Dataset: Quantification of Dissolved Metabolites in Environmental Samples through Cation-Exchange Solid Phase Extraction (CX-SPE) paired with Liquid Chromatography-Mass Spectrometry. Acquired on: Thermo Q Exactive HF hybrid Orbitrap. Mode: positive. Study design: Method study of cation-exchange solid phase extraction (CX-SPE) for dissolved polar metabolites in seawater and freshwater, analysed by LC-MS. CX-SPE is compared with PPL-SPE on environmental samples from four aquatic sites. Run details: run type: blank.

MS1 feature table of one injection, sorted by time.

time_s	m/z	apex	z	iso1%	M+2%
213	453.190	1.5e4	-	-	-
214	121.053	5.5e4	-	-	-
214	230.085	2.3e4	-	-	-
214	137.082	1.9e4	-	-	-
215	121.076	2.5e4	-	-	-
215	78.956	2.5e4	-	-	-
215	536.166	2.3e4	-	-	-
215	436.343	2.1e4	-	-	-
215	164.093	1.8e4	-	-	-
216	492.325	5.6e4	-	-	-
216	148.051	2.6e4	-	-	-
216	95.050	2.3e4	-	-	-
216	198.113	2.0e4	-	-	-
217	412.993	2.5e4	-	-	-
217	179.064	2.2e4	-	-	-
217	371.229	2.1e4	-	-	-
217	383.134	2.0e4	-	-	-
217	217.089	1.8e4	-	-	-
217	244.264	1.8e4	-	-	-
218	130.006	3.7e4	-	-	-
218	140.107	2.3e4	-	-	-
218	143.118	2.3e4	-	-	-
218	252.940	2.0e4	-	-	-
218	94.053	1.8e4	-	-	-
218	235.913	1.7e4	-	-	-
218	132.003	1.5e4	-	-	-
218	210.185	1.5e4	-	-	-
219	125.079	5.9e4	-	-	-
219	123.081	2.8e4	-	-	-
219	101.080	1.7e4	-	-	-
220	97.085	3.5e4	-	-	-
220	416.021	1.6e4	-	-	-
221	171.067	3.8e4	-	-	-
221	464.993	2.6e4	-	-	-
221	170.078	2.4e4	-	-	-
221	493.328	2.1e4	-	-	-
221	167.082	2.1e4	-	-	-
221	590.064	1.9e4	-	-	-
221	663.454	1.9e4	-	-	-
222	91.042	2.1e4	-	-	-
222	152.071	2.0e4	-	-	-
223	105.045	1.1e5	-	-	-
223	153.066	3.3e4	-	-	-
223	137.071	3.2e4	-	-	-
223	168.066	2.2e4	-	-	-
223	393.291	2.0e4	-	-	-
223	680.995	2.0e4	-	-	-
223	246.134	1.9e4	-	-	-
223	319.055	1.9e4	-	-	-
224	174.107	2.9e4	-	-	-
224	135.067	1.8e4	-	-	-
224	106.066	1.6e4	-	-	-
225	114.067	2.1e4	-	-	-
226	173.100	7.8e4	-	-	-
226	126.055	6.7e4	-	-	-
226	101.108	2.6e4	-	-	-
226	158.118	2.4e4	-	-	-
227	273.976	5.7e4	-	-	-
227	346.118	3.6e4	-	-	-
227	189.066	2.0e4	-	-	-
228	485.064	5.4e4	-	-	-
228	315.002	3.7e4	-	-	-
228	355.103	1.7e4	-	-	-
228	105.074	1.7e4	-	-	-
228	156.139	1.7e4	-	-	-
228	209.129	1.6e4	-	-	-
229	225.123	2.4e4	-	-	-
229	430.020	2.0e4	-	-	-
229	151.033	2.0e4	-	-	-
229	188.129	1.9e4	-	-	-
229	328.202	1.8e4	-	-	-
229	149.060	1.8e4	-	-	-
229	108.081	1.8e4	-	-	-
229	150.128	1.5e4	-	-	-
230	175.098	2.2e4	-	-	-
230	335.159	1.7e4	-	-	-
230	237.076	2.4e4	-	-	-
230	268.155	2.0e4	-	-	-
230	196.097	1.9e4	-	-	-
230	180.066	1.8e4	-	-	-
230	137.082	1.8e4	-	-	-
230	354.337	1.7e4	-	-	-
230	118.075	1.7e4	-	-	-
231	105.045	1.0e5	-	-	-
231	136.040	4.4e4	-	-	-
231	154.050	3.8e4	-	-	-
231	256.264	2.8e4	-	-	-
231	247.166	2.5e4	-	-	-
231	224.092	2.5e4	-	-	-
231	143.118	2.3e4	-	-	-
231	255.207	2.0e4	-	-	-
231	224.128	1.6e4	-	-	-
232	145.097	4.3e4	-	-	-
232	100.040	2.1e4	-	-	-
233	183.113	2.4e4	-	-	-
233	163.039	2.2e4	-	-	-
233	434.039	2.0e4	-	-	-
233	181.034	1.8e4	-	-	-
234	102.055	9.7e4	-	-	-
234	424.104	5.1e4	-	-	-
234	366.052	3.4e4	-	-	-
234	224.100	2.8e4	-	-	-
234	115.095	2.7e4	-	-	-
234	278.212	2.6e4	-	-	-
234	207.124	2.6e4	-	-	-
234	230.085	2.5e4	-	-	-
234	108.056	2.5e4	-	-	-
234	86.097	2.0e4	-	-	-
234	439.211	1.8e4	-	-	-
234	234.186	1.7e4	-	-	-
234	140.959	1.6e4	-	-	-
235	230.248	1.0e5	-	-	-
235	133.064	4.8e4	-	-	-
235	315.301	4.4e4	-	-	-
235	288.145	2.4e4	-	-	-
236	173.092	2.5e4	-	-	-
236	209.102	2.1e4	-	-	-
236	115.051	1.7e4	-	-	-
236	385.197	1.7e4	-	-	-
236	286.202	1.6e4	-	-	-
237	340.123	3.1e4	-	-	-
237	244.264	2.5e4	-	-	-
237	227.290	2.0e4	-	-	-
237	246.134	1.8e4	-	-	-
238	99.068	4.9e4	-	-	-
238	209.129	2.4e4	-	-	-
238	464.993	1.9e4	-	-	-
238	61.062	1.9e4	-	-	-
239	84.045	3.6e4	-	-	-
239	410.374	2.4e4	-	-	-
239	127.051	2.4e4	-	-	-
239	88.022	2.1e4	-	-	-
239	82.053	2.1e4	-	-	-
239	506.040	2.0e4	-	-	-
239	717.128	1.7e4	-	-	-
240	484.058	2.5e4	-	-	-
240	328.203	2.0e4	-	-	-
240	344.228	1.8e4	-	-	-
241	312.276	4.6e4	-	-	-
241	474.145	3.3e4	-	-	-
241	180.113	2.4e4	-	-	-
241	210.185	2.0e4	-	-	-
241	430.020	2.0e4	-	-	-
241	187.050	1.8e4	-	-	-
241	382.201	1.7e4	-	-	-
241	317.171	1.6e4	-	-	-
241	100.051	1.6e4	-	-	-
242	97.040	8.5e4	-	-	-
242	452.322	2.1e4	-	-	-
242	224.092	1.9e4	-	-	-
243	109.102	2.1e4	-	-	-
243	73.066	1.7e4	-	-	-
244	236.082	4.0e4	-	-	-
244	475.298	2.8e4	-	-	-
244	410.184	1.9e4	-	-	-
245	330.264	3.3e4	-	-	-
245	297.181	2.8e4	-	-	-
245	505.121	2.7e4	-	-	-
245	245.113	2.4e4	-	-	-
245	406.204	2.0e4	-	-	-
245	105.034	2.0e4	-	-	-
245	315.218	1.8e4	-	-	-
245	261.122	1.7e4	-	-	-
246	211.294	3.6e4	-	-	-
246	169.097	3.1e4	-	-	-
246	212.901	3.0e4	-	-	-
246	421.234	3.0e4	-	-	-
246	436.343	2.1e4	-	-	-
246	163.087	2.0e4	-	-	-
246	216.124	2.0e4	-	-	-
246	406.057	1.8e4	-	-	-
246	159.999	1.8e4	-	-	-
246	172.097	3.1e4	-	-	-
246	161.005	2.9e4	-	-	-
246	182.191	1.8e4	-	-	-
246	110.080	1.8e4	-	-	-
247	205.097	3.4e4	-	-	-
247	467.147	2.8e4	-	-	-
247	121.040	2.1e4	-	-	-
247	663.454	2.1e4	-	-	-
247	151.033	2.1e4	-	-	-
247	226.211	1.6e4	-	-	-
247	695.146	1.6e4	-	-	-
247	196.097	1.6e4	-	-	-
248	181.034	1.9e4	-	-	-
249	339.265	2.4e4	-	-	-
249	506.040	2.2e4	-	-	-
249	61.062	2.0e4	-	-	-
250	403.234	3.1e4	-	-	-
250	185.129	1.6e4	-	-	-
250	226.054	1.5e4	-	-	-
251	143.082	5.1e4	-	-	-
251	167.118	2.3e4	-	-	-
251	105.074	1.8e4	-	-	-
251	258.243	1.7e4	-	-	-
251	385.223	1.6e4	-	-	-
252	445.384	5.0e4	-	-	-
252	182.118	2.5e4	-	-	-
252	173.140	2.3e4	-	-	-
252	416.374	2.2e4	-	-	-
252	261.160	2.0e4	-	-	-
252	225.123	2.0e4	-	-	-
252	412.993	2.0e4	-	-	-
252	318.301	1.9e4	-	-	-
252	302.139	1.7e4	-	-	-
252	170.129	1.6e4	-	-	-
252	358.234	1.5e4	-	-	-
252	167.045	1.5e4	-	-	-
253	146.081	3.2e4	-	-	-
253	245.079	2.4e4	-	-	-
253	123.081	2.1e4	-	-	-
253	250.942	2.1e4	-	-	-
253	126.055	1.8e4	-	-	-
253	328.203	1.8e4	-	-	-
253	234.186	1.7e4	-	-	-
253	164.093	1.7e4	-	-	-
254	445.667	2.8e4	-	-	-
255	423.121	2.3e4	-	-	-
255	82.053	2.1e4	-	-	-
255	181.109	1.6e4	-	-	-
256	202.108	2.3e4	-	-	-
256	416.215	2.2e4	-	-	-
256	151.033	1.7e4	-	-	-
257	89.080	2.4e4	-	-	-
257	493.328	2.2e4	-	-	-
257	194.129	2.0e4	-	-	-
257	163.123	1.8e4	-	-	-
257	396.109	1.7e4	-	-	-
258	139.050	1.0e5	-	-	-
258	98.084	5.9e4	-	-	-
258	162.055	3.2e4	-	-	-
258	173.140	2.6e4	-	-	-
258	126.078	2.6e4	-	-	-
258	164.107	2.0e4	-	-	-
258	382.201	1.9e4	-	-	-
259	163.050	8.3e4	-	-	-
259	286.202	2.1e4	-	-	-
259	355.103	2.0e4	-	-	-
259	212.165	2.0e4	-	-	-
259	406.057	1.8e4	-	-	-
260	371.229	2.1e4	-	-	-
260	189.020	2.0e4	-	-	-
260	149.060	1.7e4	-	-	-
260	131.082	1.6e4	-	-	-
261	198.113	2.2e4	-	-	-
261	108.081	2.2e4	-	-	-
261	144.081	2.1e4	-	-	-
261	134.097	2.0e4	-	-	-
261	344.229	1.7e4	-	-	-
262	590.064	2.7e4	-	-	-
262	434.039	2.4e4	-	-	-
262	85.040	1.8e4	-	-	-
262	209.013	1.8e4	-	-	-
262	94.053	1.7e4	-	-	-
262	192.066	2.8e4	-	-	-
262	439.211	1.7e4	-	-	-
263	121.076	1.8e4	-	-	-
263	695.146	1.6e4	-	-	-
263	127.051	1.5e4	-	-	-
263	370.187	1.5e4	-	-	-
264	461.139	2.9e4	-	-	-
264	165.139	2.3e4	-	-	-
264	286.202	2.0e4	-	-	-
264	464.993	2.0e4	-	-	-
264	88.022	1.8e4	-	-	-
265	141.066	2.9e4	-	-	-
265	233.915	2.6e4	-	-	-
265	141.102	2.0e4	-	-	-
265	122.024	1.9e4	-	-	-
265	156.138	1.8e4	-	-	-
265	406.189	1.4e4	-	-	-
266	255.207	2.3e4	-	-	-
266	108.056	2.2e4	-	-	-
266	210.185	1.9e4	-	-	-
266	188.071	1.8e4	-	-	-
266	388.197	1.5e4	-	-	-
267	109.102	2.3e4	-	-	-
267	680.995	1.9e4	-	-	-
267	657.256	1.7e4	-	-	-
268	261.122	1.8e4	-	-	-
268	137.082	1.7e4	-	-	-
269	157.170	5.0e4	-	-	-
270	65.027	5.0e4	-	-	-
270	680.481	2.9e4	-	-	-
270	227.281	1.9e4	-	-	-
270	167.082	1.8e4	-	-	-
270	283.166	1.6e4	-	-	-
271	105.045	1.0e5	-	-	-
271	106.053	8.1e4	-	-	-
271	137.108	3.1e4	-	-	-
271	179.118	2.9e4	-	-	-
271	550.710	2.6e4	-	-	-
271	294.134	2.2e4	-	-	-
271	216.067	2.2e4	-	-	-
271	162.066	2.1e4	-	-	-
271	406.204	2.0e4	-	-	-
271	164.107	1.8e4	-	-	-
271	401.207	1.6e4	-	-	-
272	141.114	2.9e4	-	-	-
272	148.112	2.1e4	-	-	-
272	95.050	2.1e4	-	-	-
272	288.144	2.0e4	-	-	-
272	422.203	1.8e4	-	-	-
272	167.118	1.7e4	-	-	-
272	188.129	1.7e4	-	-	-
272	163.123	1.5e4	-	-	-
273	251.223	2.0e4	-	-	-
273	410.184	1.9e4	-	-	-
273	579.688	1.8e4	-	-	-
274	391.190	2.8e4	-	-	-
274	214.180	1.5e4	-	-	-
275	154.086	1.8e4	-	-	-
275	397.398	1.5e4	-	-	-
276	187.062	2.6e4	-	-	-
276	149.014	2.1e4	-	-	-
276	354.337	2.0e4	-	-	-
276	250.942	2.0e4	-	-	-
276	268.155	2.0e4	-	-	-
276	304.176	1.7e4	-	-	-
276	289.176	1.5e4	-	-	-
277	135.056	3.0e4	-	-	-
277	436.343	2.0e4	-	-	-
277	110.080	1.9e4	-	-	-
277	140.959	1.8e4	-	-	-
278	152.071	2.5e4	-	-	-
278	235.913	2.2e4	-	-	-
278	371.327	1.6e4	-	-	-
278	226.211	1.9e4	-	-	-
278	82.946	1.8e4	-	-	-
280	245.079	2.1e4	-	-	-
280	89.060	1.4e4	-	-	-
281	297.050	2.6e4	-	-	-
281	155.082	2.5e4	-	-	-
281	141.066	1.9e4	-	-	-
281	398.994	1.8e4	-	-	-
281	202.108	1.7e4	-	-	-
281	141.102	1.5e4	-	-	-
282	383.153	1.1e5	-	-	-
282	120.102	2.4e4	-	-	-
282	167.045	2.3e4	-	-	-
282	256.264	2.2e4	-	-	-
282	140.107	2.0e4	-	-	-
282	167.082	2.0e4	-	-	-
282	151.033	1.9e4	-	-	-
282	170.097	1.9e4	-	-	-
282	318.301	1.9e4	-	-	-
282	439.212	1.8e4	-	-	-
282	145.097	1.8e4	-	-	-
282	164.118	1.8e4	-	-	-
282	67.030	1.8e4	-	-	-
282	240.143	1.7e4	-	-	-
282	385.197	1.7e4	-	-	-
282	220.170	1.7e4	-	-	-
282	173.071	1.6e4	-	-	-
282	695.145	1.5e4	-	-	-
283	493.328	2.5e4	-	-	-
283	144.102	2.1e4	-	-	-
283	308.197	2.1e4	-	-	-
283	384.979	2.0e4	-	-	-
283	144.081	1.9e4	-	-	-
283	150.066	1.8e4	-	-	-
283	138.055	1.8e4	-	-	-
283	82.066	1.7e4	-	-	-
283	337.184	1.7e4	-	-	-
284	96.058	2.6e4	-	-	-
284	91.042	2.3e4	-	-	-
284	194.129	2.1e4	-	-	-
284	416.215	2.1e4	-	-	-
284	393.291	1.9e4	-	-	-
284	131.082	1.8e4	-	-	-
284	216.124	1.8e4	-	-	-
285	106.066	2.0e4	-	-	-
285	134.097	1.9e4	-	-	-
286	292.036	9.6e4	-	-	-
286	186.066	3.0e4	-	-	-
286	430.020	2.3e4	-	-	-
286	283.166	1.6e4	-	-	-
286	382.201	1.5e4	-	-	-
287	288.144	2.1e4	-	-	-
287	150.113	1.9e4	-	-	-
287	127.051	1.5e4	-	-	-
288	82.946	2.0e4	-	-	-
288	140.959	1.8e4	-	-	-
288	115.051	1.6e4	-	-	-
289	227.184	2.4e4	-	-	-
289	164.107	2.3e4	-	-	-
289	224.092	1.8e4	-	-	-
289	232.062	1.7e4	-	-	-
289	237.077	1.5e4	-	-	-
290	115.123	2.2e4	-	-	-
290	355.103	2.1e4	-	-	-
291	226.122	3.5e4	-	-	-
291	126.078	3.1e4	-	-	-
291	550.709	2.0e4	-	-	-
291	217.089	2.0e4	-	-	-
291	102.055	1.7e4	-	-	-
291	416.374	1.7e4	-	-	-
291	167.155	1.6e4	-	-	-
292	431.385	4.1e4	-	-	-
292	340.123	3.2e4	-	-	-
